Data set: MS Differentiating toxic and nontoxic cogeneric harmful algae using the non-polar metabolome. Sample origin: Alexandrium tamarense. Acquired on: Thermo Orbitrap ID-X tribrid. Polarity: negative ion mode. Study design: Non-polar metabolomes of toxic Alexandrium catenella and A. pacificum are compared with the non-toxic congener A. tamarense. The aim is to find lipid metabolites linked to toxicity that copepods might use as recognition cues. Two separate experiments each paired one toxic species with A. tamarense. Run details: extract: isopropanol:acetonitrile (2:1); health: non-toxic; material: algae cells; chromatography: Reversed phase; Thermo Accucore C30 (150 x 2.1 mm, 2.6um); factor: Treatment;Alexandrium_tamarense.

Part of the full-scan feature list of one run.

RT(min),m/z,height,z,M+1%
4.24,724.573,2.4e5,1,54
4.24,690.531,2.3e5,1,46
4.24,830.615,1.7e5,1,64
4.24,813.490,1.6e5,1,35
4.24,610.460,1.3e5,-,-
4.24,734.467,1.2e5,1,56
4.24,873.561,1.2e5,1,49
4.24,908.611,1.1e5,1,62
4.24,963.586,9.6e4,1,77
4.25,977.492,1.5e5,1,73
4.25,700.484,1.5e5,-,-
4.25,1231.716,1.3e5,1,63
4.25,574.484,1.1e5,1,52
4.25,623.536,1.1e5,-,-
4.25,1001.565,1.0e5,1,64
4.25,771.518,1.0e5,-,-
4.25,846.610,8.1e4,1,57
4.26,675.465,4.0e5,1,47
4.26,697.460,3.9e5,1,58
4.26,832.616,1.9e5,1,45
4.26,1015.529,1.8e5,1,73
4.26,907.559,9.9e4,-,-
4.26,917.544,3.7e5,1,57
4.26,1369.981,3.1e5,1,101
4.26,819.484,2.3e5,1,62
4.26,495.454,2.2e5,-,-
4.26,933.517,2.1e5,1,54
4.26,527.412,1.5e5,1,29
4.26,814.532,1.4e5,-,-
4.26,949.497,1.3e5,1,76
4.26,674.468,9.7e4,-,-
4.26,724.480,8.9e4,-,-
4.26,1027.566,8.8e4,1,72
4.26,549.526,8.2e4,-,-
4.27,911.520,5.1e5,1,56
4.27,634.505,5.0e5,1,40
4.27,999.534,4.7e5,1,80
4.27,1057.576,4.3e5,1,86
4.27,1029.596,2.8e5,1,58
4.27,789.511,2.7e5,1,48
4.27,759.526,2.7e5,-,-
4.27,969.524,2.4e5,1,64
4.27,383.353,2.0e5,1,30
4.27,1397.974,1.8e5,1,90
4.27,248.961,1.5e5,-,-
4.27,843.560,1.4e5,1,56
4.27,702.492,9.6e4,-,-
4.27,963.549,8.4e4,-,-
4.28,821.467,4.8e5,1,57
4.28,649.552,4.2e5,1,45
4.28,630.477,2.3e5,1,39
4.28,1287.732,1.9e5,1,74
4.28,1550.087,1.8e5,1,101
4.28,810.537,1.6e5,1,44
4.28,967.508,1.2e5,-,-
4.28,656.493,1.1e5,1,51
4.28,818.487,9.1e4,-,-
4.28,855.501,8.9e4,-,-
4.28,408.991,8.6e4,-,-
4.29,589.450,2.3e5,1,30
4.29,874.530,1.0e5,-,-
4.30,299.099,4.1e5,-,-
4.30,1041.545,2.7e5,1,81
4.30,922.551,9.9e4,1,59
4.30,1065.635,8.7e4,-,-
4.31,1423.054,2.3e5,1,82
4.31,841.536,1.5e5,1,43
4.32,1333.001,8.6e4,1,93
4.33,197.808,1.5e5,-,-
4.33,1342.026,1.5e5,1,76
4.33,875.530,1.1e5,1,44
4.33,353.004,9.3e4,-,-
4.34,828.540,1.4e5,1,40
4.34,636.476,9.7e4,-,-
4.34,195.811,9.3e4,-,-
4.34,415.001,8.0e4,-,-
4.35,647.508,3.2e5,1,24
4.35,806.483,2.5e5,1,49
4.35,345.104,2.2e5,-,-
4.35,872.626,1.9e5,1,67
4.35,782.496,1.5e5,1,40
4.35,823.558,1.1e5,1,63
4.35,874.471,1.1e5,-,-
4.35,840.530,9.5e4,-,-
4.35,200.859,8.9e4,-,-
4.35,431.015,8.6e4,-,-
4.35,587.013,8.4e4,-,-
4.35,351.008,8.3e4,-,-
4.36,1383.017,3.2e5,1,98
4.36,521.470,1.6e5,1,48
4.36,830.555,1.4e5,1,66
4.36,1001.540,9.2e4,-,-
4.36,863.533,8.6e4,1,63
4.36,717.542,8.2e4,-,-
4.37,835.538,2.1e5,1,64
4.37,774.495,1.9e5,1,57
4.37,785.542,1.9e5,1,48
4.37,483.454,1.6e5,1,48
4.37,1427.017,9.8e4,1,60
4.37,529.427,9.3e4,-,-
4.37,1497.009,9.2e4,-,-
4.37,660.521,9.0e4,1,59
4.38,749.473,3.8e5,1,44
4.38,869.500,2.9e5,1,58
4.38,1498.006,2.4e5,1,106
4.38,170.833,1.1e5,-,-
4.38,743.556,9.3e4,-,-
4.39,832.499,9.0e4,-,-
4.39,397.889,8.5e4,-,-
4.39,971.554,5.2e5,1,61
4.39,743.532,1.8e5,1,38
4.39,1524.005,1.5e5,-,-
4.39,248.961,1.4e5,-,-
4.39,1409.032,1.1e5,1,117
4.39,341.145,9.8e4,-,-
4.39,852.585,9.7e4,-,-
4.40,764.512,4.1e5,1,39
4.40,1027.566,3.7e5,1,80
4.40,981.487,3.3e5,1,57
4.40,719.452,2.7e5,1,43
4.40,1011.498,1.9e5,1,62
4.40,740.547,1.4e5,-,-
4.40,691.563,1.2e5,1,64
4.40,577.031,9.4e4,-,-
4.40,1260.016,9.2e4,1,89
4.41,1347.959,2.8e5,1,76
4.41,997.519,2.0e5,-,-
4.41,367.264,1.6e5,-,-
4.41,1288.038,1.4e5,-,-
4.41,173.435,1.3e5,-,-
4.41,642.490,1.2e5,1,43
4.41,734.499,1.1e5,-,-
4.41,784.496,9.5e4,-,-
4.41,715.489,8.5e4,-,-
4.42,713.492,2.6e5,-,-
4.42,770.480,1.8e5,-,-
4.42,772.522,1.8e5,-,-
4.42,1197.911,1.8e5,1,86
4.42,659.505,1.7e5,-,-
4.42,731.522,1.6e5,1,43
4.42,1355.000,1.6e5,1,97
4.42,1043.561,1.3e5,1,91
4.42,1373.959,1.2e5,1,79
4.42,721.502,1.2e5,-,-
4.42,1765.951,1.1e5,-,-
4.42,551.034,1.0e5,-,-
4.42,614.496,1.0e5,-,-
4.42,1566.966,9.8e4,-,-
4.42,899.533,8.9e4,-,-
4.43,915.546,3.1e5,1,62
4.43,755.532,2.5e5,1,45
4.43,607.458,1.7e5,1,44
4.43,882.683,8.5e4,1,88
4.44,1185.994,3.1e5,1,71
4.44,1287.035,2.8e5,-,-
4.44,746.488,2.1e5,1,53
4.44,998.522,1.9e5,-,-
4.44,589.496,1.3e5,1,50
4.44,801.557,8.6e4,-,-
4.45,689.547,2.2e5,1,44
4.45,1007.612,1.7e5,1,55
4.45,640.515,1.5e5,-,-
4.45,910.590,1.3e5,1,76
4.45,1437.067,9.2e4,1,118
4.46,636.277,9.6e4,-,-
4.47,1286.032,3.6e5,-,-
4.47,1576.094,2.7e5,1,89
4.47,909.509,2.4e5,1,57
4.47,1039.596,2.3e5,1,69
4.47,728.514,1.4e5,-,-
4.47,1125.679,1.3e5,1,65
4.47,1486.042,1.3e5,1,119
4.47,977.497,1.1e5,-,-
4.47,1522.061,8.2e4,-,-
4.48,847.444,2.8e5,1,48
4.48,1337.026,2.5e5,1,85
4.48,871.465,2.0e5,1,64
4.48,231.932,1.8e5,-,-
4.48,821.533,1.3e5,-,-
4.48,1714.056,1.1e5,1,114
4.49,837.529,3.8e5,1,36
4.49,485.274,3.6e5,-,-
4.49,688.425,2.6e5,1,43
4.49,1213.984,2.2e5,1,94
4.49,1570.059,1.5e5,1,96
4.49,1075.783,1.3e5,-,-
4.50,1080.634,2.9e5,1,66
4.50,439.252,2.4e5,-,-
4.50,987.525,1.6e5,-,-
4.50,688.448,1.5e5,-,-
4.50,765.483,1.4e5,-,-
4.50,706.435,1.2e5,1,53
4.50,529.281,1.0e5,-,-
4.50,864.548,9.4e4,-,-
4.50,923.554,2.9e5,1,53
4.50,843.560,1.9e5,1,70
4.50,1371.029,1.4e5,1,89
4.50,689.511,1.4e5,-,-
4.50,947.554,9.7e4,1,69
4.50,621.429,9.4e4,-,-
4.50,1366.979,9.2e4,-,-
4.50,813.480,8.5e4,-,-
4.51,771.451,2.8e5,1,53
4.51,1393.997,2.3e5,1,74
4.51,703.563,2.1e5,1,39
4.51,1329.024,1.6e5,1,89
4.51,173.436,1.6e5,-,-
4.51,799.530,1.6e5,-,-
4.51,970.527,1.5e5,-,-
4.51,505.352,1.4e5,-,-
4.51,1386.010,1.4e5,1,76
4.51,991.581,1.1e5,-,-
4.51,963.549,1.0e5,1,73
4.51,856.571,9.6e4,1,50
4.51,698.477,9.4e4,-,-
4.51,1352.996,8.8e4,-,-
4.51,1186.997,8.5e4,-,-
4.51,612.476,8.4e4,-,-
4.52,933.539,3.4e5,1,62
4.52,997.519,1.9e5,-,-
4.52,523.359,1.6e5,-,-
4.52,1601.165,1.5e5,1,137
4.52,1067.633,9.8e4,-,-
4.52,811.464,8.9e4,-,-
4.52,522.363,8.7e4,-,-
4.53,293.176,4.9e5,1,20
4.53,1027.566,4.0e5,1,69
4.53,631.458,3.2e5,1,40
4.53,679.433,2.3e5,1,42
4.53,1243.934,1.0e5,1,73
4.53,649.614,9.6e4,-,-
4.53,749.569,8.7e4,-,-
4.53,383.353,8.5e4,-,-
4.54,1485.103,1.7e5,1,116
4.54,862.597,1.6e5,1,70
4.54,1701.258,1.3e5,-,-
4.54,833.523,1.2e5,1,58
4.54,704.547,1.1e5,-,-
4.54,479.091,8.2e4,-,-
4.55,971.554,4.1e5,1,69
4.55,1269.950,2.9e5,1,75
4.55,674.468,1.9e5,-,-
4.55,521.470,1.6e5,1,31
4.55,1008.601,1.4e5,1,58
4.55,717.579,1.1e5,1,58
4.55,569.022,9.4e4,-,-
4.55,1385.071,8.5e4,1,123
4.55,992.584,8.0e4,-,-
4.56,1099.273,4.1e5,1,84
4.56,1297.943,3.3e5,1,93
4.56,1271.927,1.8e5,1,64
4.56,1323.942,1.3e5,1,98
4.56,815.514,1.1e5,1,72
4.56,1083.505,8.4e4,-,-
4.56,619.020,8.2e4,-,-
4.57,840.582,2.9e5,1,40
4.59,566.478,2.8e5,1,40
4.59,788.545,2.0e5,1,51
4.59,965.492,1.3e5,1,54
4.59,248.961,8.6e4,-,-
4.60,800.589,3.5e5,1,53
4.60,769.468,2.0e5,-,-
4.60,691.496,1.3e5,-,-
4.60,1123.730,1.1e5,1,61
4.61,1502.087,1.4e5,1,75
4.61,1003.619,9.4e4,1,85
4.62,887.520,4.0e5,1,54
4.62,909.517,1.7e5,1,53
4.62,576.499,1.5e5,1,43
4.62,967.508,1.0e5,1,73
4.62,826.563,1.0e5,-,-
4.63,690.492,2.9e5,-,-
4.63,736.483,2.5e5,1,49
4.63,798.610,2.2e5,1,39
4.63,612.476,1.9e5,1,47
4.63,790.532,1.3e5,1,52
4.63,783.520,1.1e5,-,-
4.63,784.524,9.4e4,-,-
4.63,551.033,8.5e4,-,-
4.63,368.999,8.4e4,-,-
4.63,979.508,8.4e4,-,-
4.63,727.496,3.3e5,1,55
4.63,1132.627,2.8e5,1,70
4.63,726.500,9.7e4,-,-
4.63,702.507,9.5e4,-,-
4.63,797.467,8.1e4,-,-
4.64,844.571,2.7e5,1,48
4.64,842.555,2.2e5,-,-
4.64,824.626,1.7e5,-,-
4.64,969.524,1.6e5,-,-
4.64,487.020,1.3e5,-,-
4.64,897.498,8.9e4,-,-
4.65,833.579,4.9e5,1,45
4.65,703.496,2.2e5,1,49
4.65,873.498,1.1e5,1,68
4.65,827.528,1.0e5,1,64
4.66,803.528,2.9e5,1,55
4.66,702.508,1.9e5,1,55
4.66,759.521,1.1e5,1,51
4.66,218.989,9.2e4,-,-
4.66,561.036,8.7e4,-,-
4.67,666.531,3.1e5,1,36
4.67,663.568,9.0e4,-,-
4.68,1094.650,1.1e5,1,102
4.68,749.449,8.2e4,-,-
4.69,728.524,1.0e5,-,-
4.69,1377.064,8.9e4,1,65
4.70,689.584,4.0e5,1,39
4.70,745.537,1.7e5,1,42
4.70,738.417,1.6e5,1,57
4.70,748.514,1.2e5,1,54
4.70,896.699,9.7e4,1,81
4.70,731.521,9.2e4,-,-
4.70,766.505,8.1e4,-,-
4.71,1074.621,4.0e5,1,70
4.71,1242.016,3.8e5,1,91
4.71,1656.162,3.2e5,1,117
4.71,703.527,2.4e5,1,41
4.71,1213.028,1.9e5,-,-
4.71,173.436,1.4e5,-,-
4.71,677.516,1.4e5,-,-
4.71,748.446,1.3e5,-,-
4.71,798.512,1.2e5,-,-
4.71,1678.143,1.0e5,-,-
4.71,702.440,1.0e5,-,-
4.71,1817.549,1.0e5,1,121
4.71,417.017,9.2e4,-,-
4.72,760.504,3.7e5,1,62
4.72,784.496,1.6e5,1,56
4.72,788.495,1.4e5,-,-
4.72,780.521,1.2e5,1,62
4.72,1168.952,9.6e4,1,76
4.73,600.453,4.3e5,1,29
4.73,951.513,4.0e5,1,82
4.73,673.521,1.9e5,-,-
4.73,1097.879,1.6e5,1,83
4.73,656.506,1.4e5,-,-
4.73,720.451,1.1e5,-,-
4.73,630.507,1.1e5,-,-
4.73,1170.002,1.0e5,-,-
4.73,415.021,1.0e5,-,-
4.73,733.574,9.8e4,-,-
4.73,692.547,9.3e4,-,-
4.73,1056.652,9.2e4,-,-
4.74,1365.057,1.2e5,1,110
4.74,1613.140,8.5e4,-,-
4.74,742.505,8.3e4,-,-
4.75,669.436,2.3e5,1,43
4.75,1142.609,1.1e5,1,68
4.75,658.508,1.3e5,-,-
4.75,194.989,8.8e4,-,-
4.75,159.979,8.0e4,-,-
4.75,829.521,8.0e4,-,-
4.76,1391.073,1.2e5,1,74
4.76,609.451,9.2e4,-,-
4.76,501.036,8.4e4,-,-
4.76,711.512,8.1e4,-,-
4.77,514.460,2.9e5,1,42
4.77,939.911,1.4e5,1,73
4.77,829.578,1.3e5,1,53
4.78,1161.976,3.8e5,1,73
4.78,867.545,3.5e5,1,52
4.78,823.482,1.3e5,1,55
4.78,1402.410,8.8e4,-,-
4.79,924.657,3.6e5,1,72
4.79,709.505,3.0e5,1,48
4.79,1010.694,2.8e5,1,71
4.79,835.538,1.7e5,1,59
4.79,1240.021,1.1e5,1,99
4.79,1249.942,1.0e5,1,69
4.80,917.544,4.8e5,1,52
4.80,855.537,4.7e5,1,59
4.80,565.456,4.6e5,1,29
4.80,676.484,3.6e5,-,-
4.80,975.955,3.1e5,1,70
4.80,752.515,2.7e5,-,-
4.80,699.476,2.7e5,1,48
4.80,789.529,2.7e5,1,51
4.80,627.464,2.1e5,1,41
4.80,923.525,2.0e5,1,40
4.80,684.524,1.9e5,1,40
4.80,769.547,1.5e5,1,45
4.80,745.468,1.4e5,1,60
4.80,1124.660,1.1e5,1,85
4.80,433.012,9.2e4,-,-
4.80,579.027,9.0e4,-,-
4.80,963.627,8.7e4,-,-
4.80,991.606,8.5e4,-,-
4.80,935.533,8.1e4,-,-
4.81,686.477,2.2e5,1,48
4.81,967.508,1.7e5,1,59
4.81,1326.977,1.0e5,-,-
4.81,465.018,1.0e5,-,-
4.81,341.145,9.0e4,-,-
4.82,299.099,3.7e5,-,-
4.83,703.496,2.3e5,1,36
4.83,345.104,1.8e5,-,-
4.83,529.427,9.8e4,-,-
4.83,351.008,9.8e4,-,-
4.83,820.317,8.4e4,-,-
